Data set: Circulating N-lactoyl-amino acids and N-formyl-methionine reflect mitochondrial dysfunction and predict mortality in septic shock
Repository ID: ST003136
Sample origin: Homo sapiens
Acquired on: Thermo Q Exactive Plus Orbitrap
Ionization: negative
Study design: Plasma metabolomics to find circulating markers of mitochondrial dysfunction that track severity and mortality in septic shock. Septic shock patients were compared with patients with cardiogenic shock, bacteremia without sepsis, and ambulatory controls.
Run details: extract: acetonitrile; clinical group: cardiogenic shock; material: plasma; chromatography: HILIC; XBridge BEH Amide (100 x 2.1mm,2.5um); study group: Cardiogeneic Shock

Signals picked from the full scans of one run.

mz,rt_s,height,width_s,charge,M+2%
172.015,301,1.8e5,5,-,-
165.019,301,8.5e4,13,-,-
248.072,303,6.7e5,16,-,-
360.097,303,6.2e5,8,1,-
314.119,303,5.8e5,13,-,-
111.020,303,5.5e5,8,-,-
103.004,303,5.5e5,50,-,-
278.062,303,3.9e5,5,-,-
142.051,303,3.8e5,10,-,-
160.062,303,1.9e5,9,-,-
324.130,303,1.8e5,5,-,-
202.072,303,1.7e5,12,-,-
366.118,303,1.7e5,9,-,-
360.066,303,1.4e5,3,-,-
198.992,303,7.9e4,3,-,-
351.141,304,6.8e5,6,-,-
366.151,304,6.5e5,6,-,-
299.136,304,6.1e5,5,-,-
285.083,304,5.6e5,9,-,-
310.091,304,4.7e5,6,-,-
214.927,304,4.7e5,13,-,-
357.161,304,4.2e5,5,-,-
291.103,304,3.4e5,7,-,-
296.135,304,3.4e5,7,-,-
370.182,304,3.3e5,9,-,-
132.067,304,2.9e5,7,-,-
220.943,304,2.2e5,10,-,-
132.038,304,1.9e5,3,-,-
185.057,304,1.8e5,9,-,-
216.923,304,1.5e5,17,-,-
267.000,304,1.3e5,10,-,-
369.121,304,1.3e5,14,-,-
377.146,304,1.2e5,8,-,-
156.067,304,1.2e5,9,-,-
258.042,304,1.1e5,5,-,-
313.105,304,1.1e5,10,-,-
334.127,304,8.9e4,14,-,-
223.020,305,5.0e5,15,-,-
122.045,305,4.4e5,5,-,-
272.098,305,4.0e5,13,-,-
259.013,305,3.7e5,6,-,-
305.023,305,2.9e5,6,-,-
258.982,305,2.4e5,12,-,-
203.068,305,2.1e5,6,-,-
278.118,305,1.9e5,10,-,-
201.113,305,1.6e5,6,-,-
84.009,305,1.5e5,16,-,-
264.073,305,1.3e5,12,-,-
108.030,305,1.2e5,13,-,-
112.041,305,1.2e5,26,-,-
326.146,305,1.0e5,7,-,-
154.037,305,1.0e5,9,-,-
328.106,305,1.0e5,7,-,-
107.035,306,4.2e5,12,-,-
179.135,306,3.6e5,7,-,-
305.119,306,3.3e5,8,-,-
313.114,306,2.5e5,8,-,-
173.093,306,2.2e5,14,-,-
260.980,306,2.2e5,20,-,-
321.081,306,2.2e5,12,-,-
318.114,306,1.7e5,8,-,-
270.092,306,1.6e5,6,-,-
100.004,306,1.5e5,13,-,-
243.062,306,1.1e5,7,-,-
99.028,306,9.2e4,9,-,-
217.019,307,7.0e5,7,-,-
225.055,307,5.9e5,8,-,-
217.021,307,4.5e5,8,-,-
80.917,307,4.0e5,22,-,-
78.919,307,3.0e5,13,-,-
485.167,307,2.2e5,7,-,-
624.339,307,1.6e5,5,-,-
265.003,307,1.6e5,14,-,-
302.155,307,1.3e5,7,-,-
98.949,307,1.2e5,34,-,-
179.073,307,9.1e4,7,-,-
196.073,308,7.8e5,7,-,-
104.035,308,6.1e5,8,-,-
89.022,308,4.8e5,9,-,-
178.976,308,4.1e5,12,-,-
185.067,308,3.9e5,8,-,-
404.708,308,3.6e5,8,-,-
88.996,308,3.3e5,9,-,-
89.028,308,3.2e5,8,-,-
275.108,308,3.2e5,12,-,-
494.739,308,3.1e5,5,-,-
92.032,308,2.3e5,9,-,-
184.992,308,2.1e5,8,-,-
92.006,308,1.6e5,14,-,-
199.007,308,1.3e5,20,-,-
118.992,308,1.2e5,10,-,-
117.999,308,1.1e5,9,-,-
117.019,310,7.0e5,9,-,-
153.017,310,6.9e5,12,-,-
311.666,310,6.8e5,8,2,-
325.135,310,6.2e5,6,-,-
244.094,310,5.8e5,12,-,-
76.040,310,5.5e5,12,-,-
446.204,310,5.2e5,6,1,-
77.016,310,4.2e5,13,-,-
159.078,310,3.8e5,6,-,-
81.035,310,3.4e5,9,-,-
156.027,310,3.3e5,12,-,-
171.066,310,3.0e5,8,-,-
197.082,310,2.5e5,6,-,-
120.057,310,2.4e5,12,-,-
491.729,310,2.3e5,9,-,-
207.051,310,2.2e5,12,-,-
202.120,310,2.0e5,6,-,-
91.004,310,1.8e5,12,-,-
86.052,310,1.7e5,10,-,-
133.014,310,1.6e5,14,-,-
109.041,310,1.6e5,24,-,-
267.079,310,1.6e5,6,-,-
152.055,310,1.5e5,5,-,-
94.030,310,1.5e5,12,-,-
159.030,310,1.3e5,15,-,-
277.087,310,1.1e5,6,-,-
171.028,310,1.1e5,13,-,-
293.176,310,1.1e5,21,-,-
113.994,310,1.1e5,10,-,-
310.658,310,1.0e5,12,-,-
116.026,310,9.6e4,13,-,-
402.701,310,9.6e4,5,-,-
225.062,311,7.4e5,10,1,-
148.052,311,6.9e5,10,-,-
183.070,311,6.7e5,12,-,-
269.088,311,6.5e5,12,-,-
122.045,311,6.2e5,8,-,-
329.109,311,5.5e5,8,-,-
99.046,311,4.6e5,10,-,-
432.167,311,4.1e5,5,-,-
102.047,311,4.0e5,12,-,-
112.017,311,3.9e5,10,-,-
129.019,311,3.8e5,19,-,-
547.169,311,3.5e5,8,-,-
364.137,311,3.5e5,8,-,-
261.059,311,3.4e5,13,-,-
439.161,311,3.2e5,5,-,-
321.114,311,3.2e5,8,-,-
190.055,311,3.0e5,6,-,-
94.039,311,3.0e5,13,-,-
145.062,311,2.5e5,13,-,-
117.033,311,2.4e5,10,-,-
110.045,311,2.3e5,12,-,-
92.064,311,2.3e5,12,-,-
111.009,311,2.3e5,9,-,-
101.028,311,2.2e5,7,-,-
120.045,311,2.2e5,10,-,-
237.092,311,2.0e5,12,-,-
153.059,311,1.9e5,12,-,-
104.062,311,1.9e5,13,-,-
227.079,311,1.9e5,12,-,-
162.041,311,1.8e5,12,-,-
183.061,311,1.6e5,14,-,-
186.077,311,1.6e5,12,-,-
76.028,311,1.5e5,10,-,-
370.157,311,1.3e5,9,-,-
138.020,311,1.2e5,24,-,-
107.042,311,1.2e5,9,-,-
215.001,311,1.1e5,10,-,-
226.057,311,1.1e5,9,-,-
124.040,311,1.0e5,68,-,-
171.041,311,9.9e4,7,-,-
283.264,311,9.6e4,19,-,-
282.085,312,6.2e5,7,-,-
227.087,312,6.0e5,13,-,-
553.189,312,3.7e5,8,-,-
127.001,312,3.5e5,14,-,-
409.695,312,3.3e5,5,-,-
231.082,312,3.3e5,12,-,-
259.077,312,2.9e5,12,-,-
559.209,312,2.4e5,9,-,-
215.068,312,2.3e5,7,-,-
130.051,312,2.2e5,19,-,-
92.038,312,2.2e5,12,-,-
91.059,312,2.1e5,7,-,-
128.005,312,1.8e5,12,-,-
401.076,312,1.8e5,6,-,-
152.056,312,1.6e5,7,-,-
169.070,312,1.4e5,12,-,-
425.142,312,1.4e5,5,-,-
205.052,312,1.3e5,10,-,-
100.991,312,1.3e5,10,-,-
235.020,312,1.0e5,9,-,-
315.094,313,7.5e5,8,1,-
253.057,313,6.6e5,8,-,-
378.150,313,4.9e5,9,-,-
142.020,313,4.1e5,77,-,-
146.082,313,3.5e5,7,-,-
215.140,313,3.1e5,9,-,-
181.029,313,2.7e5,5,-,-
319.664,313,2.5e5,5,-,-
157.062,313,1.9e5,5,-,-
147.030,313,1.9e5,22,-,-
407.096,313,1.8e5,12,-,-
119.039,313,1.7e5,14,-,-
204.052,313,1.6e5,11,-,-
201.038,313,1.4e5,13,-,-
552.192,313,1.1e5,7,-,-
193.072,314,6.7e5,6,-,-
348.140,314,4.2e5,5,-,-
132.067,314,1.9e5,4,-,-
265.093,314,1.6e5,8,-,-
185.057,314,1.4e5,4,-,-
125.018,314,1.1e5,5,-,-
126.031,314,9.4e4,25,-,-
271.006,315,5.2e5,4,-,-
145.014,315,4.2e5,7,-,-
112.052,315,2.9e5,77,-,-
226.039,315,2.9e5,6,-,-
464.208,315,2.1e5,4,-,-
234.135,315,1.9e5,4,-,-
168.981,315,1.9e5,5,-,-
230.103,315,1.6e5,4,-,-
225.088,315,1.5e5,8,-,-
117.929,315,1.4e5,18,-,-
499.131,315,1.3e5,5,-,-
123.008,315,1.2e5,14,-,-
346.080,315,1.1e5,5,-,-
245.044,317,5.1e5,8,-,-
446.153,317,3.2e5,4,-,-
278.982,317,3.2e5,6,-,-
160.089,317,2.9e5,5,-,-
112.999,317,2.9e5,7,-,-
200.987,317,2.8e5,8,-,-
87.020,317,2.1e5,11,-,-
256.094,317,2.1e5,7,-,-
345.069,317,2.0e5,5,-,-
191.020,317,1.9e5,10,-,-
452.173,317,1.9e5,4,-,-
335.251,317,1.9e5,6,-,-
184.036,317,1.6e5,5,-,-
285.002,317,1.5e5,5,-,-
314.102,317,1.1e5,5,-,-
738.054,317,1.0e5,6,-,-
350.061,317,1.0e5,5,-,-
143.108,317,8.9e4,28,-,-
127.040,317,6.8e4,7,-,-
317.074,317,6.4e4,6,-,-
292.036,317,5.7e4,5,-,-
547.042,318,5.4e5,6,1,-
266.947,318,5.3e5,6,-,-
134.895,318,5.2e5,5,-,-
334.042,318,3.6e5,6,-,-
122.000,318,3.2e5,5,-,-
187.098,318,2.8e5,7,-,-
373.006,318,2.3e5,7,-,-
96.960,318,2.2e5,5,-,-
343.995,318,9.6e4,7,-,-
256.237,318,7.7e4,9,-,-
171.103,318,6.7e4,11,-,-
156.005,318,6.5e4,6,-,-
147.040,318,6.2e4,9,-,-
211.029,319,1.7e5,10,-,-
397.116,319,1.1e5,6,-,-
250.982,319,8.1e4,5,-,-
267.001,319,7.9e4,8,-,-
351.111,319,4.5e4,9,-,-
132.020,319,4.1e4,10,-,-
224.980,320,5.3e5,5,-,-
189.003,320,4.4e5,8,-,-
353.090,320,3.9e5,6,-,-
322.083,320,2.5e5,6,-,-
247.041,320,1.4e5,5,-,-
279.053,320,1.4e5,4,-,-
122.025,320,1.2e5,28,-,-
194.906,320,9.4e4,5,-,-
563.016,320,8.9e4,5,-,-
128.045,320,4.9e4,12,-,-
110.000,320,4.4e4,5,-,-
337.095,321,5.8e5,5,-,-
160.062,321,4.7e5,5,-,-
343.115,321,2.4e5,4,-,-
336.099,321,1.4e5,4,-,-
139.015,321,1.0e5,9,-,-
96.970,321,9.5e4,10,-,-
253.093,321,6.8e4,12,-,-
102.064,321,6.0e4,27,-,-
152.047,321,3.2e4,5,-,-
155.046,323,7.6e5,5,-,-
372.131,323,4.4e5,5,-,-
379.146,323,4.1e5,5,-,-
315.094,323,2.5e5,5,-,-
264.998,323,1.1e5,4,-,-
143.071,323,7.6e4,20,-,-
115.051,323,4.8e4,6,-,-
313.115,323,4.3e4,9,-,-
236.861,324,4.0e5,4,-,-
334.839,324,1.8e5,11,-,-
146.082,324,1.4e5,9,-,-
141.067,324,9.7e4,4,-,-
196.984,324,4.4e4,5,-,-
95.986,325,1.1e5,7,-,-
448.847,325,1.1e5,6,-,-
225.062,325,1.1e5,5,-,-
84.009,325,9.3e4,5,-,-
123.009,325,9.3e4,13,-,-
200.033,326,3.6e5,6,-,-
181.072,326,3.2e5,6,-,-
337.055,327,6.6e5,5,-,-
289.034,327,6.6e5,5,-,-
187.002,327,3.9e5,13,-,-
238.093,327,3.6e5,6,-,-
343.075,327,3.0e5,6,-,-
190.012,327,2.9e5,7,-,-
157.005,327,2.2e5,13,-,-
168.991,327,1.8e5,7,-,-
212.033,327,1.8e5,7,-,-
435.032,327,1.7e5,6,-,-
244.114,327,1.5e5,7,-,-
214.049,327,1.2e5,8,-,-
217.012,327,1.1e5,14,-,-
546.824,327,7.0e4,6,-,-
352.868,327,6.4e4,8,-,-
259.130,327,6.4e4,5,-,-
441.052,327,5.6e4,5,-,-
824.724,327,5.3e4,5,-,-
490.858,329,6.8e5,14,1,34
336.971,329,4.9e5,12,-,-
784.789,329,4.4e5,12,1,54
277.033,329,4.4e5,9,-,-
132.947,329,4.0e5,15,-,-
604.866,329,4.0e5,12,-,-
338.930,329,3.7e5,12,-,-
108.013,329,3.6e5,6,-,-
434.948,329,3.6e5,9,-,-
238.994,329,3.5e5,12,-,-
356.941,329,3.5e5,10,-,-
205.990,329,3.1e5,6,-,-
354.925,329,2.7e5,14,-,-
143.970,329,2.5e5,14,-,-
436.907,329,2.3e5,8,-,-
552.897,329,2.2e5,9,-,-
650.853,329,1.7e5,12,-,-
532.925,329,1.7e5,8,-,-
606.864,329,1.7e5,12,-,-
884.764,329,1.6e5,9,-,-
240.953,329,1.6e5,13,-,-
412.908,329,1.4e5,9,-,-
230.044,329,1.2e5,7,-,-
510.885,329,1.1e5,10,-,-
690.811,329,1.0e5,9,-,-
490.915,329,8.7e4,6,-,-
980.742,329,8.4e4,8,-,-
338.969,329,8.0e4,10,-,-
742.778,329,7.7e4,15,-,-
283.054,329,7.3e4,6,-,-
199.038,329,6.8e4,15,-,-
452.902,330,6.0e5,12,1,-
744.854,330,4.6e5,9,1,67
550.878,330,4.3e5,13,1,52
187.109,330,3.0e5,6,-,-
256.948,330,2.9e5,15,-,-
648.854,330,2.9e5,13,-,-
433.907,330,2.6e5,10,-,-
882.766,330,2.3e5,10,-,-
842.830,330,2.2e5,6,-,-
132.067,330,1.5e5,11,-,-
644.801,330,1.3e5,13,-,-
156.013,330,1.3e5,12,-,-
171.006,330,1.0e5,13,-,-
650.877,330,9.5e4,7,-,-
844.829,330,9.0e4,7,-,-
531.884,330,8.9e4,10,-,-
436.947,330,8.7e4,8,-,-
356.923,330,8.4e4,7,-,-
630.902,330,8.1e4,8,-,-
314.931,330,6.4e4,10,-,-
842.755,330,5.7e4,9,-,-
592.832,330,5.6e4,7,-,-
426.878,330,5.2e4,9,-,-
982.737,330,4.6e4,7,-,-
97.977,331,3.9e5,13,-,-
454.919,331,3.5e5,10,-,-
158.982,331,1.6e5,9,-,-
582.915,331,1.4e5,7,-,-
720.848,331,1.1e5,5,-,-
778.890,331,1.1e5,5,-,-
534.884,331,9.8e4,10,-,-
481.928,331,9.6e4,5,-,-
340.928,331,8.7e4,9,-,-
472.986,331,8.7e4,8,-,-
352.725,331,7.2e4,8,-,-
113.001,331,7.0e4,14,-,-
394.896,331,6.4e4,8,-,-
342.971,332,7.5e5,6,-,-
335.930,332,7.4e5,10,1,20
577.926,332,7.1e5,7,1,37
511.985,332,6.5e5,6,-,-
173.054,332,6.4e5,8,-,-
440.949,332,5.9e5,7,-,-
339.961,332,5.7e5,6,-,-
170.044,332,4.6e5,7,-,-
316.031,332,4.6e5,6,-,-
169.002,332,4.0e5,6,-,-
157.013,332,3.9e5,9,-,-
538.925,332,3.8e5,6,-,-
678.913,332,3.7e5,7,-,-
175.012,332,3.5e5,8,-,-
